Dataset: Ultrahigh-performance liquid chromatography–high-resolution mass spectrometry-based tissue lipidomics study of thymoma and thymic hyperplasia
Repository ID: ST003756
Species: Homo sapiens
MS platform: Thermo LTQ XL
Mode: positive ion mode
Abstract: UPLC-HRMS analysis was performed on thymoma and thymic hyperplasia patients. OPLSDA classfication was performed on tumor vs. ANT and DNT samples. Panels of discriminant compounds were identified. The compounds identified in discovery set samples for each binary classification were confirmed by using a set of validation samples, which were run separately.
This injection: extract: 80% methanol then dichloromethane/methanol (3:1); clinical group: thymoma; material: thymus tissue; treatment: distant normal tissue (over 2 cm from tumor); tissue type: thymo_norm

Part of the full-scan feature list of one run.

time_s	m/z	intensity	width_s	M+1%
32	118.086	4.8e5	8	-
32	349.183	4.4e5	4	5
32	175.123	4.3e5	5	-
32	393.209	3.4e5	4	-
32	344.228	2.8e5	5	6
32	317.241	2.7e5	4	-
32	294.939	2.6e5	4	-
32	217.105	1.8e5	4	-
32	155.054	1.7e5	4	-
32	430.912	1.6e5	4	-
32	437.234	1.5e5	4	-
32	132.076	1.5e5	6	-
32	509.195	1.4e5	4	29
32	300.202	1.3e5	6	-
32	542.195	1.2e5	6	-
32	548.344	9.9e4	6	-
32	352.896	8.7e4	4	-
32	636.395	8.5e4	6	-
33	174.938	5.6e5	6	-
33	275.212	5.4e5	5	9
33	235.181	2.9e5	5	-
33	262.238	2.5e5	4	-
33	363.160	2.0e5	4	15
33	464.185	1.5e5	6	33
33	556.211	1.4e5	6	24
33	348.149	1.1e5	5	-
33	310.913	8.7e4	4	-
34	104.106	1.4e7	6	-
34	439.192	4.9e6	6	27
34	541.213	3.2e6	6	32
34	218.211	9.2e5	5	6
34	132.101	8.4e5	7	2
34	602.254	5.2e5	6	28
34	116.070	2.5e5	7	-
34	166.086	2.4e5	7	-
34	137.045	1.6e5	6	-
34	455.187	1.5e5	4	-
34	112.086	1.0e5	5	-
35	246.243	6.5e5	4	7
35	100.075	5.7e5	7	-
